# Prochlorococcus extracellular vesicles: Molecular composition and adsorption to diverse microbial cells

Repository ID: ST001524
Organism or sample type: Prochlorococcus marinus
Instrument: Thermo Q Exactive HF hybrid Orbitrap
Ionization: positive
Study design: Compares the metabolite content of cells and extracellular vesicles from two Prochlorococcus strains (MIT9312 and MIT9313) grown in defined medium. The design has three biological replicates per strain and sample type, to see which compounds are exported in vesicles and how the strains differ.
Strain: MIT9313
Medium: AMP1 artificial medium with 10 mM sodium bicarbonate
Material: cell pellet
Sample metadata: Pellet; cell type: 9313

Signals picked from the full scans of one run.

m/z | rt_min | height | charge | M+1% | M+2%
538.128 | 13.79 | 4.7e5 | 1 | 21 | 10
282.101 | 13.79 | 1.8e5 | - | - | -
255.046 | 13.79 | 1.2e5 | - | - | -
156.042 | 13.79 | 1.2e5 | - | - | -
152.036 | 13.82 | 1.4e5 | - | - | -
240.108 | 13.84 | 1.3e5 | - | - | -
367.094 | 13.87 | 8.7e4 | - | - | -
340.960 | 13.90 | 9.1e4 | - | - | -
224.979 | 13.91 | 4.2e5 | 1 | 11 | 15
282.970 | 13.91 | 3.1e5 | 1 | 30 | 27
223.945 | 13.91 | 1.3e5 | - | - | -
348.967 | 13.91 | 1.3e5 | - | - | -
281.936 | 13.91 | 1.1e5 | - | - | -
473.964 | 13.91 | 1.0e5 | 1 | 38 | -
287.669 | 13.91 | 7.3e4 | - | - | -
284.004 | 13.93 | 3.2e5 | 1 | 29 | 30
299.981 | 13.93 | 9.4e4 | - | - | -
327.993 | 13.93 | 8.7e4 | - | - | -
165.071 | 13.95 | 4.7e5 | - | - | -
312.041 | 13.95 | 4.1e5 | - | - | -
442.883 | 13.95 | 1.4e5 | - | - | -
266.006 | 13.95 | 1.3e5 | - | - | -
574.331 | 13.95 | 9.3e4 | - | - | -
364.065 | 13.96 | 3.0e5 | - | - | -
270.279 | 13.96 | 2.1e5 | 1 | 24 | -
276.196 | 13.96 | 1.9e5 | - | - | -
319.114 | 13.96 | 1.3e5 | - | - | -
562.833 | 13.96 | 6.9e4 | - | - | -
219.187 | 13.98 | 1.1e5 | - | - | -
144.982 | 13.99 | 6.4e5 | - | - | -
481.106 | 13.99 | 1.2e5 | - | - | -
134.045 | 13.99 | 7.8e4 | - | - | -
115.059 | 13.99 | 7.0e4 | - | - | -
471.882 | 13.99 | 6.9e4 | - | - | -
221.008 | 14.01 | 4.4e5 | 1 | 13 | -
461.928 | 14.01 | 3.9e5 | 1 | 33 | 42
357.177 | 14.01 | 1.9e5 | - | - | -
243.026 | 14.01 | 1.2e5 | - | - | -
581.866 | 14.01 | 8.9e4 | - | - | -
494.869 | 14.02 | 5.8e5 | 1 | 32 | 44
292.942 | 14.02 | 5.7e5 | - | - | -
481.903 | 14.02 | 5.2e5 | - | - | -
469.918 | 14.02 | 2.8e5 | - | - | -
460.983 | 14.02 | 2.7e5 | - | - | -
218.975 | 14.02 | 2.5e5 | - | - | -
367.958 | 14.02 | 2.3e5 | - | - | -
535.895 | 14.02 | 2.1e5 | - | - | -
477.906 | 14.02 | 1.3e5 | - | - | -
551.873 | 14.02 | 1.1e5 | - | - | -
391.284 | 14.02 | 1.1e5 | - | - | -
609.863 | 14.02 | 1.1e5 | 1 | 35 | 59
596.996 | 14.02 | 1.0e5 | - | - | -
264.031 | 14.02 | 9.3e4 | - | - | -
702.862 | 14.02 | 8.3e4 | - | - | -
827.946 | 14.02 | 7.7e4 | - | - | -
815.859 | 14.02 | 7.6e4 | - | - | -
294.975 | 14.04 | 5.3e5 | 1 | 14 | 21
420.901 | 14.04 | 5.1e5 | 1 | 31 | 41
575.977 | 14.04 | 4.2e5 | - | - | -
366.909 | 14.04 | 3.8e5 | - | - | -
407.936 | 14.04 | 3.7e5 | - | - | -
711.891 | 14.04 | 3.0e5 | - | - | -
699.908 | 14.04 | 2.6e5 | - | - | -
368.942 | 14.04 | 2.0e5 | - | - | -
597.959 | 14.04 | 1.7e5 | - | - | -
249.020 | 14.04 | 1.7e5 | - | - | -
336.002 | 14.04 | 1.6e5 | - | - | -
246.028 | 14.04 | 1.6e5 | - | - | -
765.494 | 14.04 | 1.4e5 | 1 | 73 | -
250.026 | 14.04 | 1.4e5 | - | - | -
598.892 | 14.04 | 1.4e5 | - | - | -
880.488 | 14.04 | 1.3e5 | - | - | -
232.991 | 14.04 | 1.2e5 | - | - | -
537.893 | 14.04 | 1.1e5 | - | - | -
483.899 | 14.04 | 1.0e5 | - | - | -
826.886 | 14.04 | 1.0e5 | - | - | -
301.028 | 14.04 | 9.6e4 | - | - | -
690.971 | 14.04 | 9.4e4 | - | - | -
577.973 | 14.04 | 8.8e4 | - | - | -
448.899 | 14.04 | 8.0e4 | - | - | -
826.986 | 14.04 | 7.5e4 | - | - | -
135.032 | 14.04 | 7.5e4 | - | - | -
135.024 | 14.05 | 3.5e5 | - | - | -
596.897 | 14.05 | 3.4e5 | - | - | -
137.983 | 14.05 | 2.5e5 | - | - | -
364.013 | 14.05 | 1.7e5 | - | - | -
367.971 | 14.05 | 1.6e5 | - | - | -
395.950 | 14.05 | 1.4e5 | - | - | -
345.989 | 14.05 | 1.3e5 | - | - | -
814.902 | 14.05 | 1.0e5 | - | - | -
94.547 | 14.05 | 1.0e5 | - | - | -
250.017 | 14.07 | 8.0e5 | - | - | -
365.011 | 14.07 | 6.0e5 | - | - | -
511.895 | 14.07 | 2.2e5 | 1 | 25 | 38
94.546 | 14.07 | 1.9e5 | - | - | -
584.913 | 14.07 | 1.6e5 | - | - | -
711.990 | 14.07 | 1.2e5 | - | - | -
713.888 | 14.07 | 9.4e4 | - | - | -
261.997 | 14.07 | 9.3e4 | - | - | -
678.887 | 14.07 | 9.2e4 | - | - | -
